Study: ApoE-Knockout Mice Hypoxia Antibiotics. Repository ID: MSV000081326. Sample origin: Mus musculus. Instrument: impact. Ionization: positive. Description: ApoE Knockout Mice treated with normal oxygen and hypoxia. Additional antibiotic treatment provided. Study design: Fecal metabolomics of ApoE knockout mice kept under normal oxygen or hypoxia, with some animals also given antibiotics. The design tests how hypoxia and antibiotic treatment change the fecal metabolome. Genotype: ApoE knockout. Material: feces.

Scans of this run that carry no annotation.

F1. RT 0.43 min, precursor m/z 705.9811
strong (>30%): 602.0198 705.9760
medium (5-30%): 582.0164 690.0007 603.0158 569.9686 685.9723 517.9929 677.9814 367.9980 657.9897 586.5511 622.0283 520.0069 552.8931 687.3178 562.0175 559.9764 578.5726 290.0147 349.9991 454.5254 601.9166 539.4714 553.4692 323.9824 593.3080 232.9222

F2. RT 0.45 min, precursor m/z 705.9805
strong (>30%): 602.0232 705.9797 582.0172
medium (5-30%): 685.9739 689.9976 603.0128 688.0026 519.9952 564.1448 84.9606 599.9473 548.3511 551.4611 353.6697 644.0198 450.9746 433.8775 606.8445 439.0695 517.9699 370.0161 536.2339 208.9742 562.0075 583.4059 411.0810 448.9789 504.7759

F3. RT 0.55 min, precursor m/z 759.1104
strong (>30%): 622.0284 121.0646
medium (5-30%): 623.0317 540.0067 138.0922 545.1843 624.0336 291.0429 349.0633
weak (<5%): 93.0698 583.0544 122.0693 756.9643 167.0379 538.8976 558.0092 103.0585

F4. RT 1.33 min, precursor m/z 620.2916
strong (>30%): 540.0059 477.9889 558.0156
medium (5-30%): 393.9706 475.9949 455.9870 415.9718 413.9780 331.9541 541.0094 351.9610 269.9370 395.9677 125.9920 289.9445 329.9617 333.9492 457.9792 309.9541 290.9281 292.9230
weak (<5%): 559.0173 391.9778 291.9374 352.9454 411.9821 353.9575 349.9669

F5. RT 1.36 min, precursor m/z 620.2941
strong (>30%): 540.0056 477.9881 558.0153
medium (5-30%): 393.9715 455.9865 475.9928 331.9551 415.9736 413.9768 541.0092 351.9583 289.9440 269.9379 291.9388 457.9848 395.9659 353.9547 248.9806 349.9623
weak (<5%): 311.9491 371.9691 478.9785 329.9579 391.9744 274.9339 125.9911 287.9465 495.9943

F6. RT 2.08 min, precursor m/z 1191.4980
strong (>30%): 462.2672 480.2777 498.2875
medium (5-30%): 463.2698 481.2802 516.2964 499.2905 1031.5876 337.2525 1013.5765 1111.5427 1032.5906 1014.5817 464.2686 500.2887 478.2603
weak (<5%): 1112.5490 514.2828 482.2785 517.2996 1093.5323

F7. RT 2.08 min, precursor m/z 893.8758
strong (>30%): 462.2667 480.2763 463.2688
medium (5-30%): 498.2868 337.2530 481.2799 464.2665 499.2882 478.2603
weak (<5%): 338.2556 482.2773 516.2968 319.2422

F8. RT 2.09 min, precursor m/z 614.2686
strong (>30%): 462.2662 337.2527
medium (5-30%): 463.2698 480.2755 319.2413 338.2559 126.0217 208.0642 227.1432 464.2690 481.2781
weak (<5%): 498.2859 209.1333

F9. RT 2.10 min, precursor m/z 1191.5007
strong (>30%): 462.2672 480.2769 498.2877 463.2697
medium (5-30%): 481.2790 499.2896 516.2968 1013.5776 1031.5873 337.2520 464.2691 1032.5896 1111.5394 1014.5806 482.2788 500.2867
weak (<5%): 1112.5477 517.3020 478.2584 338.2568

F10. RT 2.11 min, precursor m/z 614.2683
strong (>30%): 462.2657 337.2525 463.2688
medium (5-30%): 480.2752 319.2416 126.0227 227.1431 338.2548 208.0631 464.2661 498.2855 481.2787
weak (<5%): 209.1337 227.1803

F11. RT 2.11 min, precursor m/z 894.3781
strong (>30%): 462.2660 480.2775
medium (5-30%): 498.2859 463.2686 337.2518 481.2783 499.2903 464.2697 319.2418 516.2983 208.0642
weak (<5%): 338.2568 126.0238 478.2614

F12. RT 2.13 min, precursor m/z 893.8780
strong (>30%): 462.2665 480.2768 463.2676
medium (5-30%): 337.2516 498.2863 481.2808 338.2555 464.2693 319.2416 516.2966 499.2903 478.2577 227.1417

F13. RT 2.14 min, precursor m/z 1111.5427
strong (>30%): 462.2667 480.2772 498.2870 463.2682
medium (5-30%): 481.2799 337.2519 499.2902 516.2956 482.2780 464.2663 1031.5901 478.2611
weak (<5%): 126.0217 1032.5867 338.2543

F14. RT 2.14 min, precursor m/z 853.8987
strong (>30%): 462.2665 480.2765 463.2698
medium (5-30%): 337.2526 498.2892 481.2779 126.0223 464.2678 338.2539 499.2904 360.1924 319.2435 227.1418 516.2923 208.0631 482.2748 478.2600 355.2602 460.2555
weak (<5%): 352.1619

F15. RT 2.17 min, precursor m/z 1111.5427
strong (>30%): 462.2659 480.2760 498.2876
medium (5-30%): 463.2693 337.2523 187.1076 481.2770 464.2671 516.2957 499.2860 233.1282 204.0883 462.2061 326.2406 447.2223 478.2620 514.2762 496.2692 448.2231 1013.5648 482.2818 439.3275 338.2627 455.2890 213.1570 483.2784
weak (<5%): 512.2741 515.2825

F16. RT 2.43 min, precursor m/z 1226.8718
strong (>30%): 373.2744 355.2642
medium (5-30%): 374.2769 391.2839 356.2667 817.5776
weak (<5%): 337.2530 392.2864

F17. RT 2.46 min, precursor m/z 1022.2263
strong (>30%): 355.2632 373.2729 374.2783
medium (5-30%): 356.2675 391.2853 498.2866 337.2532 480.2748 462.2651 375.2804 338.2575 357.2716
weak (<5%): 159.1185 392.2908 499.2923 520.2699 533.3260 536.2638 613.2771 817.5723

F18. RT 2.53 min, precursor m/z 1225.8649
strong (>30%): 373.2741 391.2839 355.2633
medium (5-30%): 374.2773 392.2870 356.2666 407.2786 371.2574 389.2674 817.5793 337.2519 353.2482
weak (<5%): 408.2817 818.5837 372.2602

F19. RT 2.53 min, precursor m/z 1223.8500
strong (>30%): 373.2733 355.2631 391.2841
medium (5-30%): 374.2762 356.2664 371.2585 407.2790 389.2684 392.2869 353.2459 337.2531 817.5794 390.2695
weak (<5%): 408.2833 372.2620

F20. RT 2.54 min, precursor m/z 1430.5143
strong (>30%): 391.2835 373.2734 355.2623
medium (5-30%): 407.2773 374.2774 817.5790 392.2858 356.2681 818.5801 498.2835 480.2656 337.2544 353.2487 204.0843 409.2917 371.2575 431.2749 413.3003 408.2811 389.2683 357.2744 375.2761 514.1962 464.2816 189.1327 546.3192 405.2609 415.3236

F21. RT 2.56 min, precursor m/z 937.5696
strong (>30%): 413.3038 415.3184 373.2735 355.2628
medium (5-30%): 397.3083 414.3075 395.2939 356.2661 416.3224 371.2599 337.2537 431.3151 353.2468 374.2766 396.2992 391.2830
weak (<5%): 407.2743 389.2663 398.3137 411.2844 159.1175

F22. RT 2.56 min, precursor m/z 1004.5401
strong (>30%): 462.2660 480.2764 498.2880 463.2688
medium (5-30%): 337.2545 481.2798 478.2636 464.2762 415.3195 499.2923 496.2723 482.2823 460.2512 413.3023 338.2570 463.2109
weak (<5%): 465.2762 373.2714 479.2637 414.3148

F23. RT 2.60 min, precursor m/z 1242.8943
strong (>30%): 373.2751
medium (5-30%): 426.3216 374.2779 817.5807 818.5829 391.2848 355.2639 427.3250
weak (<5%): 799.5706

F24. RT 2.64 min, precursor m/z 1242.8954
strong (>30%): 373.2744 426.3215 355.2639
medium (5-30%): 817.5797 374.2773 427.3241 818.5842 391.2848 356.2665 431.2758 799.5695
weak (<5%): 819.5873 424.3052

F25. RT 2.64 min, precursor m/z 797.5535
strong (>30%): 355.2632 373.2731
medium (5-30%): 371.2573 389.2682 356.2665 353.2466 374.2754 337.2520 335.2375 372.2610
weak (<5%): 354.2511 390.2698

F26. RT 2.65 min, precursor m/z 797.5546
strong (>30%): 355.2626 373.2734
medium (5-30%): 371.2577 356.2661 389.2681 353.2467 374.2773 357.2742 337.2513 335.2376 159.1175
weak (<5%): 354.2512 372.2627 390.2682 247.1693 245.1543

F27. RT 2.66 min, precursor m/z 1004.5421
strong (>30%): 462.2663 480.2768 498.2867 463.2707
medium (5-30%): 481.2773 464.2749 337.2507 499.2903 482.2811 373.2731 516.2949 478.2631 496.2707 465.2763 460.2534 355.2617 338.2607 514.2711 597.2875 319.2404
weak (<5%): 126.0245 517.3028 596.2501 595.3506 138.0558 389.2700 500.2985

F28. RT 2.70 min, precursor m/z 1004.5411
strong (>30%): 462.2666 480.2745 498.2886
medium (5-30%): 463.2676 464.2748 481.2794 337.2512 499.2870 500.2941 373.2670 478.2644 355.2631 465.2803 516.2924 615.3167 496.2682 303.1778
weak (<5%): 480.1839 466.2177

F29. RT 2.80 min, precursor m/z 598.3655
strong (>30%): 180.1028
medium (5-30%): 181.1059 303.1707 304.1736
weak (<5%): 124.0752 182.1084

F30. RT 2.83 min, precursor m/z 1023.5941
strong (>30%): 615.3136 616.3180 617.3272
medium (5-30%): 313.1524 325.1515 618.3304 498.2880 520.2696 202.0843 533.3218 490.2329 614.3026 480.2820 481.2732 326.1515 462.2685 618.2452 315.1598
weak (<5%): 314.1539 327.1714 538.2758 464.2735 517.3091 520.5070 613.2845 619.3412 463.2791 574.2356

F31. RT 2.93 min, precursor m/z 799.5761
strong (>30%): 373.2742 391.2841 355.2635 413.2658 392.2872
medium (5-30%): 374.2771 309.2579 356.2664 337.2530 310.2604
weak (<5%): 393.2904

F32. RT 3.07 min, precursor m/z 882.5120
strong (>30%): 468.3079 184.0732 469.3111 104.1073
medium (5-30%): 490.2874 450.2951 431.2209 437.1949 415.2107 119.0849 494.3266 135.0822 281.1394 491.2888 185.0806 303.1667 416.2143 180.1051 438.1955 470.3154 86.0990
weak (<5%): 471.3143 495.3288 432.2054

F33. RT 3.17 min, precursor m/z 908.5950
strong (>30%): 516.3054 457.2332
medium (5-30%): 517.3080 104.1074 458.2349 518.3143 184.0737 494.3237

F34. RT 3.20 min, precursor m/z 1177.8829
strong (>30%): 357.2806
medium (5-30%): 358.2830 375.2898 785.5915 339.2689
weak (<5%): 786.5941

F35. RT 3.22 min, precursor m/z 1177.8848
strong (>30%): 357.2801
medium (5-30%): 358.2827 375.2899 785.5913 339.2684
weak (<5%): 786.5930

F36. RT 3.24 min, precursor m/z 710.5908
strong (>30%): 318.2999
medium (5-30%): 300.2899 319.3038 282.2793
weak (<5%): 301.2928

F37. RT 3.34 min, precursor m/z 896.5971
strong (>30%): 504.3055 445.2323
medium (5-30%): 505.3093 104.1070 503.3699 184.0745 504.3735 446.2368 482.3218
weak (<5%): 502.3223

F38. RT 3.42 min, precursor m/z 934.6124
strong (>30%): 542.3218 483.2491 104.1067 543.3226 184.0747
medium (5-30%): 518.3220 544.3293 484.2491 146.9844 496.3367 313.2761 459.2461 482.3249
weak (<5%): 542.1846

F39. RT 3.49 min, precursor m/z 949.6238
strong (>30%): 496.3391 184.0744
medium (5-30%): 497.3423 104.1073 478.3283 498.3446

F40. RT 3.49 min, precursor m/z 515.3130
strong (>30%): 459.2473 104.1073 313.2740 146.9826
medium (5-30%): 460.2513
weak (<5%): 478.3269 86.0969

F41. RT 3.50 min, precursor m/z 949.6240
strong (>30%): 496.3395 184.0743
medium (5-30%): 497.3432 104.1075 478.3277
weak (<5%): 498.3452

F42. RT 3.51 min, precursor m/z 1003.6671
strong (>30%): 496.3391 518.3212 184.0739 104.1075
medium (5-30%): 497.3412 508.3391 459.2479 519.3236 991.6644 992.6711 509.3456 460.2504 478.3293 1003.6638 498.3481
weak (<5%): 520.3278 510.3528

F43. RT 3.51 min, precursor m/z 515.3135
strong (>30%): 459.2475 104.1069
medium (5-30%): 313.2730 146.9824 460.2506
weak (<5%): 478.3270 415.2204 86.0955 314.2758

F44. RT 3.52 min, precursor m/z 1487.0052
strong (>30%): 496.3403 991.6707 992.6735 497.3431
medium (5-30%): 184.0740 104.1074 993.6780
weak (<5%): 498.3478

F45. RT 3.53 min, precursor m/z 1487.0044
strong (>30%): 496.3405 991.6711
medium (5-30%): 497.3433 992.6744 184.0747 104.1073 993.6766 498.3465

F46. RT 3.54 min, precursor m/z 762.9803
strong (>30%): 104.1078 459.2472
medium (5-30%): 515.3138 518.3216 184.0719 478.3315 496.3385 460.2520 515.8079 105.1090 510.3572 486.2778 479.3405 240.1023 146.9827 359.1835
weak (<5%): 313.2406 519.3342 485.7805

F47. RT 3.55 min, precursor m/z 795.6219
strong (>30%): 496.3391 184.0744 104.1078
medium (5-30%): 497.3429 478.3297
weak (<5%): 498.3491 185.0770 496.2656 479.3351

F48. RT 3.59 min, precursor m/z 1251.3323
strong (>30%): 496.3394 518.3211
medium (5-30%): 497.3420 104.1068 991.6710 519.3264 184.0739 1013.6527 1014.6580 992.6735 459.2497 478.3273 498.3444 599.4377
weak (<5%): 1015.6589 993.6747 520.3252

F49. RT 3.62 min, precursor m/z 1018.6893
strong (>30%): 184.0746 496.3398 522.3543
medium (5-30%): 104.1069 497.3421 523.3583 1018.6866 518.3219 519.3239 185.0776 520.3339 478.3298
weak (<5%): 459.2482

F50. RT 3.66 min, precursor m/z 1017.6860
strong (>30%): 184.0744 496.3398 522.3553
medium (5-30%): 104.1072 497.3430 1017.6863 523.3578 518.3212 519.3242 459.2489 478.3298
weak (<5%): 185.0776 498.3449

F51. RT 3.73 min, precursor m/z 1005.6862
strong (>30%): 184.0743 510.3545 496.3395 482.3597 522.3537 104.1075 523.3582
medium (5-30%): 497.3410 511.3588 1005.6865 483.3622 504.3452 1003.7029 480.3433 524.3625 518.3213 185.0765 478.3292 484.3707
weak (<5%): 481.3466 544.3369 492.3461 105.1105
